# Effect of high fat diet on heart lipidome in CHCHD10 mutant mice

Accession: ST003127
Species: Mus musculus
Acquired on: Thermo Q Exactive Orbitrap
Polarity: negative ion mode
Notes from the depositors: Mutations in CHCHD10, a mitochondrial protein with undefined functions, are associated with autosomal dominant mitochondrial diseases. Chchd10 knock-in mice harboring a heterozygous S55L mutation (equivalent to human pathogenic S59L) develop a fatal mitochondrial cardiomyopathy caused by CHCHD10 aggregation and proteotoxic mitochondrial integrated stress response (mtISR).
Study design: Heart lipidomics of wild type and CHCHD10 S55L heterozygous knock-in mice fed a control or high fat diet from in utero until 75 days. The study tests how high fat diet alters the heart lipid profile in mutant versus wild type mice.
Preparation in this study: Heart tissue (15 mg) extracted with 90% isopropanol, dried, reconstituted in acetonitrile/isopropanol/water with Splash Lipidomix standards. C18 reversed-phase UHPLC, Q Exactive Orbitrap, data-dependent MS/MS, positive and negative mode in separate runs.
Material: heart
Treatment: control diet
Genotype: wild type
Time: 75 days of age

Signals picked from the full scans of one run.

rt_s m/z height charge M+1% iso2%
450 1003.6726 3.5e5 1 52 -
450 612.3515 2.9e5 1 34 -
450 713.2840 2.5e5 - - -
450 1221.6830 2.1e5 1 62 -
450 714.2923 2.0e5 - - -
450 1211.6826 1.3e5 - - -
450 367.2638 8.3e4 - - -
451 1228.7053 2.9e5 1 35 -
451 716.2919 2.8e5 1 45 48
451 688.3210 2.5e5 - - -
451 720.3106 2.3e5 - - -
451 1177.7039 2.1e5 1 47 -
451 1175.6848 2.0e5 - - -
451 1243.6720 1.6e5 - - -
451 1149.6842 1.6e5 1 82 62
451 1266.9839 1.1e5 - - -
451 738.2753 1.1e5 - - -
451 1258.6303 9.0e4 1 60 -
451 231.0870 7.8e4 - - -
451 1290.6721 7.1e4 - - -
452 271.2277 2.0e5 - - -
452 682.3422 1.5e5 - - -
452 249.9777 1.1e5 - - -
452 628.3164 1.0e5 - - -
452 788.2990 9.3e4 - - -
452 782.2801 7.9e4 - - -
452 642.2961 6.9e4 - - -
452 235.9256 6.8e4 - - -
452 848.5491 6.4e4 - - -
452 221.1543 6.2e4 - - -
454 654.3445 1.6e5 - - -
454 1295.6893 1.1e5 - - -
454 669.4090 6.5e4 - - -
454 1312.6725 6.2e4 - - -
454 639.3588 5.8e4 - - -
455 721.3277 2.3e5 - - -
455 506.3246 1.9e5 1 31 -
455 694.3074 1.2e5 1 35 31
455 834.2954 1.1e5 - - -
455 789.3149 8.3e4 - - -
455 611.3683 7.9e4 - - -
455 834.5309 6.7e4 - - -
455 689.3240 6.4e4 - - -
455 464.1504 5.7e4 - - -
456 647.3497 3.3e5 1 37 -
456 772.3237 2.3e5 - - -
456 662.3650 6.0e4 1 46 -
457 603.1138 2.5e5 1 33 16
457 513.0635 2.1e5 1 23 8
457 671.1011 6.9e4 1 36 -
457 643.3106 6.2e4 - - -
458 620.1041 4.8e5 1 33 18
458 450.2992 3.9e5 1 26 -
458 593.0849 1.3e5 1 38 45
463 602.3482 1.6e5 1 36 -
463 323.2590 1.1e5 - - -
463 564.3316 8.4e4 1 33 -
463 752.2594 6.4e4 - - -
463 685.2454 6.2e4 - - -
464 606.2554 1.4e5 - - -
464 1071.6602 1.4e5 1 69 -
464 700.2456 1.2e5 - - -
464 693.2204 7.8e4 - - -
464 1088.6500 6.5e4 - - -
464 1139.6480 6.3e4 - - -
464 650.2662 6.1e4 - - -
465 678.2548 2.7e5 - - -
465 984.1516 1.3e5 - - -
466 1003.6735 5.8e5 1 80 24
466 564.2690 5.3e5 - - -
466 1068.5841 3.1e5 - - -
466 231.9315 2.3e5 - - -
466 1014.5374 2.0e5 - - -
466 1484.9904 1.7e5 1 51 -
466 544.2796 1.6e5 - - -
466 1113.5658 1.5e5 1 36 -
466 480.5803 1.3e5 1 33 -
466 605.1747 1.2e5 1 49 82
466 1063.5524 1.2e5 - - -
466 1042.5705 8.8e4 - - -
466 1025.5970 8.6e4 - - -
468 1442.9418 6.5e5 1 71 35
468 1051.5953 6.4e5 1 46 20
468 621.2373 4.6e5 1 37 -
468 283.2633 4.2e5 1 20 -
468 600.2685 3.4e5 - - -
468 1466.9255 2.7e5 - - -
468 564.2867 2.5e5 - - -
468 1045.5788 2.4e5 - - -
468 625.2314 2.0e5 1 48 -
468 667.3941 1.9e5 - - -
468 1059.6024 1.8e5 1 67 -
468 1067.5697 1.5e5 - - -
468 1502.8769 1.1e5 1 79 -
468 480.0419 1.1e5 - - -
468 581.2374 1.1e5 - - -
468 570.2784 1.0e5 - - -
468 1005.5903 9.1e4 1 92 -
468 1083.5323 9.0e4 - - -
468 1498.8630 9.0e4 - - -
468 480.0241 8.1e4 - - -
468 685.2755 8.1e4 - - -
468 1135.5563 7.1e4 - - -
469 480.0321 1.8e5 - - -
469 672.3358 1.7e5 - - -
469 1480.8908 1.6e5 1 75 47
469 1051.5248 8.1e4 - - -
469 1554.8923 7.9e4 - - -
469 640.2669 7.3e4 - - -
469 634.8818 7.2e4 - - -
470 610.2671 5.7e5 1 31 7
470 999.5823 4.2e5 1 55 -
470 1486.9055 3.8e5 1 79 40
470 617.2876 3.2e5 1 25 -
470 1081.5849 3.0e5 1 40 -
470 632.2580 2.3e5 - - -
470 1119.5849 2.1e5 1 38 -
470 581.2608 1.8e5 1 35 -
470 1015.5424 1.7e5 - - -
470 1069.5873 1.7e5 - - -
470 543.3045 1.6e5 - - -
470 628.2396 1.4e5 1 53 44
470 582.2355 1.3e5 1 22 -
470 650.2226 1.2e5 - - -
470 828.3566 1.0e5 - - -
470 1496.8591 8.8e4 - - -
470 594.2894 8.7e4 - - -
470 679.2584 8.3e4 - - -
470 627.2576 7.4e4 - - -
470 1571.8791 6.9e4 - - -
470 309.1707 6.6e4 - - -
470 1053.5204 6.5e4 - - -
470 658.1905 6.2e4 - - -
470 566.2700 5.7e4 - - -
471 538.2678 4.4e5 1 26 36
471 580.2344 3.4e5 - - -
471 684.2721 2.7e5 - - -
471 1103.5635 1.6e5 1 63 -
471 567.2928 1.4e5 - - -
471 987.6423 9.9e4 - - -
471 1136.5694 9.8e4 - - -
471 746.2428 9.6e4 - - -
471 1062.5689 7.0e4 - - -
471 648.2227 6.7e4 - - -
471 1082.5288 5.7e4 - - -
472 1041.5657 1.2e5 - - -
472 601.2710 9.9e4 - - -
472 649.2483 6.6e4 - - -
473 633.2762 2.8e5 - - -
473 421.2724 1.3e5 - - -
473 668.2555 1.2e5 1 31 -
475 514.1662 3.2e5 1 36 10
475 473.3069 9.7e4 - - -
475 473.2823 7.6e4 - - -
475 892.5023 5.8e4 - - -
476 457.1911 1.5e5 1 28 -
476 283.2431 1.2e5 1 23 -
476 518.1603 9.6e4 1 39 -
476 411.2098 8.7e4 - - -
476 701.2633 8.3e4 - - -
476 532.2132 7.7e4 - - -
476 582.1539 7.3e4 - - -
476 502.1135 7.1e4 - - -
476 674.2431 6.1e4 - - -
476 473.1632 5.8e4 - - -
476 504.1140 5.8e4 - - -
477 475.1635 1.5e5 1 28 35
477 412.2107 1.0e5 1 19 -
477 395.2202 1.0e5 1 24 -
477 582.3779 9.6e4 1 41 -
477 757.3984 9.5e4 1 43 33
477 505.1132 9.2e4 - - -
477 463.2085 9.0e4 1 31 -
477 488.0743 8.7e4 1 26 96
477 503.1129 7.9e4 - - -
477 650.9493 7.9e4 1 44 -
477 525.1778 7.3e4 1 24 -
477 650.2656 6.6e4 - - -
477 543.1509 6.2e4 1 42 33
477 704.3379 5.6e4 - - -
478 427.1582 1.4e5 1 33 -
478 446.1321 9.0e4 1 32 30
482 494.3257 1.7e5 1 25 -
483 552.3678 2.8e5 1 29 6
483 623.3506 8.8e4 1 24 -
486 649.3669 5.4e5 1 35 8
486 717.3546 6.6e4 - - -
488 648.3912 7.5e4 1 38 -
489 1019.5075 6.2e4 1 69 24
494 576.3332 3.3e5 1 29 -
494 549.3173 1.0e5 1 33 46
495 998.1689 5.6e4 1 44 14
497 582.3785 4.7e5 1 34 7
497 500.2087 1.6e5 1 26 -
497 568.1961 6.9e4 1 30 -
498 554.3834 1.1e5 1 35 -
502 577.3253 1.8e5 1 36 -
502 494.3258 1.2e5 1 24 -
502 675.3823 6.3e4 1 38 -
503 575.3295 5.5e5 - - -
503 946.3501 5.4e5 1 61 21
503 585.3580 2.9e5 1 34 7
503 490.1666 2.9e5 1 36 9
503 929.3604 2.2e5 1 61 19
503 539.3529 1.7e5 1 42 -
503 919.3313 1.5e5 1 51 39
503 481.1132 1.2e5 1 21 40
503 403.1583 1.2e5 1 27 -
503 387.2102 1.0e5 - - -
503 265.1480 9.5e4 - - -
503 422.1325 9.2e4 1 30 30
503 558.1540 9.1e4 1 38 -
503 479.1127 8.5e4 - - -
503 501.1786 7.8e4 - - -
503 478.1138 7.0e4 - - -
503 480.1143 6.8e4 - - -
503 439.2083 6.5e4 - - -
503 690.3964 6.5e4 1 54 -
503 371.2204 5.8e4 1 14 -
504 451.1639 2.6e5 1 21 39
504 709.3992 1.9e5 1 49 43
504 433.1909 1.8e5 1 22 -
504 481.3326 1.3e5 1 36 -
504 519.1510 1.1e5 1 27 37
504 752.3963 1.1e5 1 51 -
504 388.2111 1.1e5 1 25 -
504 449.1632 1.1e5 1 26 -
504 417.2134 9.3e4 1 29 -
504 475.1151 7.2e4 - - -
504 473.2828 7.2e4 1 36 -
504 448.1676 7.0e4 - - -
504 468.1530 6.2e4 1 24 45
505 494.1611 1.9e5 1 25 -
505 464.0747 1.2e5 - - -
505 508.2132 1.1e5 1 36 -
505 466.0714 1.1e5 1 20 33
507 477.3047 7.0e4 1 29 -
509 652.2619 7.2e4 1 35 -
510 549.2929 5.2e5 1 27 5
510 600.2900 4.2e5 1 34 8
510 929.6376 2.0e5 1 52 15
510 522.2733 1.8e5 1 23 26
510 562.2926 1.8e5 1 29 -
510 951.6193 1.8e5 1 58 14
510 584.2749 1.7e5 1 23 -
510 668.2781 1.6e5 1 30 5
510 617.2815 1.5e5 1 30 -
510 594.2731 1.4e5 1 33 -
510 662.2605 9.7e4 1 46 -
510 616.2635 9.7e4 - - -
510 590.2614 8.7e4 1 22 34
510 685.2697 7.1e4 1 35 -
510 1019.6066 5.6e4 1 58 -
511 548.2762 1.1e5 - - -
511 634.2717 5.9e4 1 29 -
511 736.2655 5.8e4 1 34 -
514 490.3307 3.1e5 1 28 6
515 329.2489 1.1e5 1 22 -
516 485.0694 9.1e4 1 22 -
517 713.1315 6.7e4 1 48 28
517 776.1272 6.0e4 1 44 28
518 494.3258 4.4e5 1 26 5
518 562.3134 6.1e4 1 26 -
523 466.3315 1.6e5 1 29 -
523 921.4915 9.2e4 1 55 22
526 297.1531 3.7e5 1 16 7
526 466.1667 3.1e5 1 31 7
526 231.9318 2.5e5 - - -
526 363.2101 2.1e5 - - -
526 481.3329 1.8e5 1 34 -
526 457.1135 1.4e5 1 19 39
526 440.0749 1.3e5 - - -
526 442.0718 1.2e5 1 31 26
526 470.1613 1.1e5 1 35 -
526 242.1764 9.7e4 1 11 -
526 623.4441 9.2e4 1 43 -
526 439.1916 8.3e4 1 20 -
526 484.2133 8.1e4 1 31 -
526 538.1489 5.6e4 1 34 -
526 415.2087 5.5e4 1 26 -
527 339.2000 6.5e5 1 21 5
527 293.1761 3.4e5 1 19 -
527 379.1582 2.9e5 1 18 -
527 265.1481 1.7e5 1 14 -
527 364.2113 1.6e5 1 19 -
527 427.1637 1.5e5 1 17 31
527 642.3965 1.4e5 1 51 -
527 534.1543 1.2e5 1 38 -
527 454.1140 9.7e4 - - -
527 236.1056 9.5e4 1 16 -
527 473.2831 8.9e4 1 36 -
527 634.8821 8.2e4 1 46 44
527 346.0560 8.2e4 - - -
527 389.2092 7.7e4 1 16 -
527 456.1147 7.6e4 - - -
527 650.9505 7.4e4 1 54 38
527 221.1548 7.4e4 - - -
527 451.1154 7.2e4 1 21 76
527 248.9607 6.7e4 - - -
527 441.1182 6.5e4 - - -
527 367.2643 6.2e4 1 35 -
527 378.9186 6.1e4 - - -
527 439.1177 5.9e4 - - -
527 393.1721 5.8e4 1 27 -
527 658.3910 5.8e4 1 51 -
528 561.3584 2.3e5 1 32 -
528 515.3528 1.8e5 1 29 -
528 398.1324 1.4e5 - - -
528 995.1935 1.1e5 1 30 -
528 455.1130 1.0e5 - - -
528 897.4909 1.0e5 1 46 -
528 817.4018 5.5e4 1 52 -
529 551.3297 3.9e5 1 29 32
529 299.2593 2.3e5 1 23 -
529 1012.1841 6.4e4 1 29 -
533 1061.4766 7.1e4 1 60 21
536 993.4891 2.9e5 1 55 21
536 797.1138 1.6e5 1 47 70
537 577.3455 5.1e5 - - -
537 825.1089 4.9e5 1 44 26
537 587.3744 2.9e5 1 34 7
537 541.3687 2.1e5 1 31 -
537 579.3413 1.8e5 1 35 -
537 655.3620 6.7e4 1 37 -
537 815.0802 6.1e4 1 44 60
538 842.0989 2.9e5 1 43 24
542 325.2752 1.7e5 1 23 -
544 399.3233 7.2e4 1 26 -
547 329.2491 4.0e5 1 26 -
547 897.4919 2.1e5 1 49 13
549 596.3943 1.8e5 1 34 7
552 1013.4767 8.7e4 1 55 20
552 1030.4668 6.3e4 1 49 18
553 945.4888 4.2e5 1 46 -
556 630.3801 1.0e5 1 34 -
557 948.5098 7.6e4 1 34 -
558 550.2827 4.8e5 1 33 4
558 533.2922 4.6e5 1 32 5
558 601.2799 1.5e5 1 36 -
558 523.2632 7.4e4 1 27 40
559 305.2488 8.1e4 1 20 -
564 897.4914 2.7e5 1 44 16
564 919.4737 6.7e4 1 45 19
565 478.3307 6.1e4 - - -
568 976.4182 6.9e4 1 56 22
569 1013.4764 2.8e5 1 49 16
569 1030.4657 1.9e5 1 42 17
569 961.4627 1.6e5 1 41 21
569 1081.4647 9.4e4 1 53 17
569 1065.4489 8.2e4 1 47 19
569 1098.4513 6.1e4 1 45 -
569 1003.4473 5.9e4 1 78 41
570 1043.4652 1.1e5 1 44 14
570 1007.4591 8.6e4 1 41 -
574 736.5205 1.2e5 1 44 12
575 508.3412 1.4e5 1 29 -
580 949.5230 2.2e5 1 54 17
586 1065.4482 1.4e5 1 47 -
586 651.3820 1.1e5 1 34 -
586 1075.4466 9.9e4 1 54 -
588 1013.4761 3.9e5 1 50 18
588 467.3201 3.1e5 1 31 7
588 1030.4654 2.3e5 1 48 20
588 961.4624 1.8e5 1 55 22
588 1043.4653 1.4e5 1 48 20
588 1007.4586 1.3e5 1 50 22
588 1081.4648 1.2e5 1 59 19
588 677.3978 1.2e5 1 45 -
588 976.4180 1.0e5 1 48 17
588 1003.4474 8.0e4 1 51 42
588 1029.4507 7.8e4 - - -
588 1098.4507 7.5e4 1 48 14
588 1046.4407 5.7e4 - - -
589 305.2487 1.4e5 1 23 -
591 479.3203 1.4e5 1 31 -
593 331.2645 1.2e5 1 24 -
594 973.5225 1.8e5 1 58 -
599 971.5055 1.0e5 1 54 -
600 949.5232 3.8e5 1 55 17
605 866.5569 1.1e5 1 53 21
609 630.3805 2.7e5 1 35 7
609 604.3649 1.2e5 1 35 17
609 341.2700 8.5e4 1 20 -
609 613.3904 7.0e4 1 47 -
610 603.3615 1.2e5 - - -
610 416.0751 6.5e4 - - -
611 442.1670 1.2e5 1 29 -
611 510.1544 1.0e5 1 25 -
611 374.1326 1.0e5 1 22 34
611 1023.2257 8.1e4 1 43 18
611 339.2100 7.7e4 - - -
611 594.3968 7.1e4 1 44 -
611 340.2115 7.1e4 1 18 -
611 430.1140 6.8e4 - - -
611 431.1128 6.5e4 - - -
613 255.2333 2.2e5 1 18 -
613 355.1587 2.0e5 1 17 -
613 433.1135 1.0e5 1 20 38
617 423.3275 7.7e4 - - -
620 236.1056 8.6e4 1 22 -
